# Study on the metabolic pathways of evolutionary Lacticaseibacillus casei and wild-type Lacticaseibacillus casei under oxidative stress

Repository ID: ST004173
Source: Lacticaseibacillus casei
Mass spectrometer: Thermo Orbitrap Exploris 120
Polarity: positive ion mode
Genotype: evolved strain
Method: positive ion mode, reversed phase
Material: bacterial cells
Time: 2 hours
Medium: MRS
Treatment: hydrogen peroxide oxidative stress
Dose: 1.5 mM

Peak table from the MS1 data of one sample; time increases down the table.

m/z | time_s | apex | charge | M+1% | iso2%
440.2323 | 197 | 1.2e7 | 2 | 51 | -
879.4587 | 197 | 9.1e6 | 1 | 44 | 16
116.0706 | 197 | 3.3e6 | - | - | -
596.3403 | 197 | 2.9e6 | - | - | -
663.6736 | 197 | 2.6e6 | 3 | 86 | -
619.2888 | 197 | 2.0e6 | - | - | -
345.2134 | 198 | 7.8e6 | 1 | 21 | -
551.7805 | 198 | 7.7e6 | 2 | 66 | -
630.3273 | 198 | 4.8e6 | 1 | 46 | -
332.2181 | 198 | 4.1e6 | - | - | -
440.2507 | 198 | 3.2e6 | - | - | -
470.2974 | 198 | 2.8e6 | - | - | -
514.2566 | 198 | 2.1e6 | - | - | -
553.8029 | 198 | 9.5e6 | 2 | 71 | -
316.2232 | 198 | 8.9e6 | 1 | 17 | -
669.3575 | 198 | 7.9e6 | 1 | 37 | -
803.9085 | 198 | 6.3e6 | 2 | 72 | -
740.3953 | 198 | 4.3e6 | 1 | 32 | -
384.2224 | 198 | 3.8e6 | - | - | -
685.3864 | 198 | 3.8e6 | 1 | 33 | -
453.1619 | 198 | 3.6e6 | 1 | 28 | -
549.7990 | 198 | 3.2e6 | 2 | 101 | -
669.3216 | 198 | 2.8e6 | 2 | 85 | -
743.3566 | 198 | 2.6e6 | 1 | 44 | -
475.2394 | 198 | 2.0e6 | - | - | -
653.8613 | 198 | 1.9e6 | - | - | -
496.2649 | 198 | 6.5e6 | 2 | 61 | -
306.6713 | 198 | 5.3e6 | 2 | 50 | -
412.2529 | 198 | 4.2e6 | - | - | -
624.3362 | 198 | 2.7e6 | - | - | -
352.1869 | 198 | 2.7e6 | - | - | -
452.2131 | 198 | 2.3e6 | 2 | 45 | -
564.2980 | 198 | 2.3e6 | 3 | 75 | -
415.2555 | 198 | 2.0e6 | - | - | -
391.1975 | 198 | 2.0e6 | - | - | -
594.3264 | 198 | 2.0e6 | - | - | -
389.1785 | 198 | 1.9e6 | - | - | -
442.2663 | 198 | 1.4e7 | 1 | 21 | -
295.1289 | 198 | 1.1e7 | 1 | 16 | -
838.8831 | 198 | 8.4e6 | 2 | 87 | -
367.1966 | 198 | 5.6e6 | 1 | 23 | -
201.1471 | 198 | 5.1e6 | 2 | 27 | -
719.8498 | 198 | 4.1e6 | 2 | 71 | -
450.2448 | 198 | 3.6e6 | - | - | -
724.3141 | 198 | 2.9e6 | 1 | 37 | -
292.6922 | 198 | 2.9e6 | - | - | -
499.2589 | 198 | 2.5e6 | 2 | 66 | -
383.1926 | 198 | 2.4e6 | - | - | -
773.3880 | 198 | 1.9e6 | - | - | -
432.7324 | 199 | 1.2e7 | 2 | 46 | -
553.2845 | 199 | 7.5e6 | - | - | -
864.4590 | 199 | 6.5e6 | 1 | 40 | -
588.8040 | 199 | 4.0e6 | 2 | 68 | -
292.1294 | 199 | 2.9e6 | - | - | -
652.8339 | 199 | 2.7e6 | 2 | 69 | -
383.2290 | 199 | 2.7e6 | - | - | -
401.2398 | 199 | 2.3e6 | - | - | -
610.3254 | 199 | 2.3e6 | 2 | 70 | -
454.2297 | 199 | 1.9e6 | - | - | -
358.1971 | 199 | 1.8e6 | - | - | -
144.0808 | 199 | 5.7e6 | - | - | -
449.2396 | 199 | 4.7e6 | - | - | -
161.1073 | 199 | 3.9e6 | - | - | -
454.2659 | 199 | 2.7e6 | - | - | -
253.1646 | 199 | 2.7e6 | - | - | -
553.7794 | 199 | 2.4e6 | - | - | -
427.2209 | 199 | 2.0e6 | - | - | -
585.2883 | 199 | 1.4e7 | 1 | 31 | 7
626.3516 | 199 | 5.9e6 | 1 | 35 | -
293.1477 | 199 | 5.4e6 | 2 | 30 | -
342.1900 | 199 | 8.7e6 | 2 | 44 | -
812.4174 | 199 | 2.5e6 | 1 | 57 | -
366.2009 | 199 | 2.2e6 | - | - | -
858.4292 | 199 | 2.2e6 | - | - | -
742.3747 | 199 | 2.1e6 | - | - | -
682.3710 | 200 | 9.1e6 | 2 | 71 | -
394.7111 | 200 | 8.8e6 | 2 | 37 | -
326.2075 | 200 | 7.2e6 | 1 | 13 | -
548.7489 | 200 | 7.0e6 | 2 | 49 | -
237.1233 | 200 | 3.8e6 | - | - | -
235.1078 | 200 | 3.4e6 | - | - | -
326.1711 | 200 | 3.1e6 | - | - | -
741.3802 | 200 | 2.1e6 | - | - | -
507.2122 | 200 | 1.1e7 | 1 | 22 | -
785.8793 | 200 | 5.9e6 | 2 | 85 | -
580.2725 | 200 | 5.5e6 | - | - | -
284.1857 | 200 | 5.1e6 | 3 | 51 | -
584.2841 | 200 | 2.7e6 | 2 | 78 | -
293.1657 | 200 | 2.5e6 | - | - | -
863.0544 | 200 | 2.3e6 | 3 | 141 | -
650.2833 | 200 | 2.1e6 | 2 | 71 | -
529.2985 | 200 | 1.4e7 | 1 | 26 | -
857.0901 | 200 | 9.1e6 | 3 | 158 | -
292.1922 | 200 | 4.3e6 | - | - | -
404.2487 | 200 | 4.1e6 | 1 | 21 | -
425.7750 | 200 | 2.3e6 | 2 | 58 | -
287.1610 | 200 | 2.1e6 | - | - | -
388.2541 | 200 | 2.0e6 | - | - | -
659.3259 | 200 | 2.0e6 | 2 | 68 | -
452.7338 | 200 | 1.8e6 | - | - | -
300.1996 | 201 | 1.1e7 | 2 | 38 | -
349.1835 | 201 | 6.7e6 | 1 | 14 | -
672.8260 | 201 | 3.3e6 | 2 | 75 | -
436.2293 | 201 | 3.1e6 | 2 | 33 | -
823.7396 | 201 | 2.9e6 | 3 | 138 | -
292.4431 | 201 | 2.9e6 | - | - | -
541.2984 | 201 | 2.6e6 | - | - | -
478.9285 | 201 | 2.0e6 | 3 | 72 | -
335.6979 | 201 | 1.9e6 | - | - | -
511.2882 | 201 | 7.1e6 | 1 | 25 | -
373.6809 | 201 | 6.5e6 | 2 | 32 | -
295.1655 | 201 | 3.9e6 | - | - | -
608.3412 | 201 | 3.2e6 | - | - | -
389.2543 | 201 | 2.9e6 | 3 | 59 | -
921.9336 | 201 | 2.1e6 | 2 | 106 | -
871.4555 | 201 | 1.9e6 | - | - | -
597.8104 | 201 | 1.9e6 | 2 | 92 | -
739.8499 | 201 | 1.3e7 | 2 | 81 | -
634.2834 | 201 | 6.9e6 | 1 | 32 | -
553.3348 | 201 | 6.1e6 | 1 | 29 | -
277.1709 | 201 | 5.1e6 | 2 | 27 | -
204.1363 | 201 | 3.7e6 | 2 | 33 | -
753.4035 | 201 | 3.6e6 | 2 | 59 | -
276.1344 | 201 | 3.5e6 | - | - | -
306.1449 | 201 | 2.4e6 | - | - | -
349.7078 | 201 | 1.9e6 | - | - | -
640.8107 | 201 | 7.9e6 | 2 | 69 | -
525.3034 | 201 | 7.0e6 | 1 | 29 | -
836.9381 | 201 | 4.9e6 | 2 | 100 | -
435.2253 | 201 | 3.9e6 | - | - | -
490.7565 | 201 | 2.8e6 | 2 | 52 | -
559.3091 | 201 | 2.4e6 | - | - | -
728.8579 | 201 | 2.3e6 | 2 | 86 | -
577.6352 | 201 | 2.2e6 | - | - | -
806.3663 | 201 | 1.9e6 | 1 | 55 | -
525.2676 | 202 | 1.3e7 | 1 | 25 | -
441.7881 | 202 | 4.8e6 | 2 | 51 | -
771.8632 | 202 | 3.3e6 | 2 | 116 | -
723.4047 | 202 | 2.8e6 | - | - | -
407.2394 | 202 | 2.6e6 | - | - | -
500.3085 | 202 | 2.6e6 | 1 | 23 | -
445.1931 | 202 | 2.2e6 | - | - | -
318.2026 | 202 | 1.3e7 | 1 | 14 | -
557.3303 | 202 | 9.8e6 | 1 | 31 | -
346.1974 | 202 | 8.8e6 | 1 | 17 | -
947.4480 | 202 | 5.6e6 | 1 | 59 | 20
278.1605 | 202 | 4.5e6 | 2 | 22 | -
752.8928 | 202 | 3.3e6 | - | - | -
493.2319 | 202 | 3.2e6 | - | - | -
913.9343 | 202 | 3.0e6 | 2 | 86 | -
664.8294 | 202 | 2.3e6 | 2 | 76 | -
624.3232 | 202 | 2.0e6 | - | - | -
474.2274 | 202 | 7.5e6 | 2 | 51 | -
403.2551 | 202 | 5.6e6 | - | - | -
600.3360 | 202 | 4.8e6 | 1 | 24 | -
551.7621 | 202 | 2.6e6 | - | - | -
577.3003 | 202 | 2.6e6 | - | - | -
874.9323 | 202 | 2.0e6 | 2 | 108 | -
249.1234 | 202 | 1.9e6 | - | - | -
555.2454 | 203 | 9.7e6 | 1 | 31 | 8
580.7648 | 203 | 7.1e6 | 2 | 63 | -
524.7753 | 203 | 5.3e6 | - | - | -
541.2618 | 203 | 4.3e6 | 2 | 56 | -
560.2930 | 203 | 4.1e6 | 2 | 54 | -
488.2709 | 203 | 4.0e6 | 1 | 19 | -
639.3721 | 203 | 2.9e6 | 1 | 36 | -
454.2664 | 203 | 2.4e6 | - | - | -
202.1802 | 203 | 2.2e6 | - | - | -
796.3823 | 203 | 2.2e6 | - | - | -
320.1894 | 203 | 2.0e6 | - | - | -
828.4128 | 203 | 1.9e6 | - | - | -
229.1547 | 203 | 1.1e7 | 1 | 13 | -
433.2049 | 203 | 5.9e6 | 1 | 25 | -
780.4262 | 203 | 5.9e6 | 1 | 34 | -
404.2220 | 203 | 5.3e6 | 2 | 40 | -
280.1856 | 203 | 5.2e6 | 3 | 43 | -
807.4369 | 203 | 4.8e6 | 1 | 41 | -
735.3307 | 203 | 4.2e6 | 1 | 45 | -
728.3948 | 203 | 3.5e6 | 1 | 31 | -
680.3120 | 203 | 3.1e6 | 2 | 81 | -
372.1770 | 203 | 2.7e6 | - | - | -
357.1770 | 203 | 2.3e6 | - | - | -
411.2227 | 203 | 1.4e7 | 1 | 21 | -
265.1546 | 203 | 7.4e6 | 1 | 18 | -
684.3560 | 203 | 6.3e6 | 1 | 43 | -
879.9383 | 203 | 3.2e6 | 2 | 109 | -
772.3891 | 203 | 2.3e6 | - | - | -
386.6956 | 203 | 2.2e6 | 2 | 39 | -
775.3683 | 203 | 1.1e7 | 2 | 70 | -
217.0972 | 203 | 9.1e6 | 1 | 12 | -
547.2980 | 203 | 6.5e6 | 1 | 32 | -
501.2193 | 203 | 5.5e6 | 1 | 24 | -
445.2247 | 203 | 3.7e6 | 2 | 51 | -
539.3192 | 203 | 2.9e6 | 1 | 28 | -
334.1761 | 203 | 2.8e6 | - | - | -
417.2346 | 203 | 2.7e6 | - | - | -
547.2523 | 203 | 2.6e6 | 1 | 31 | -
537.3038 | 203 | 2.4e6 | 1 | 28 | -
380.2183 | 203 | 2.3e6 | - | - | -
394.2340 | 203 | 2.0e6 | - | - | -
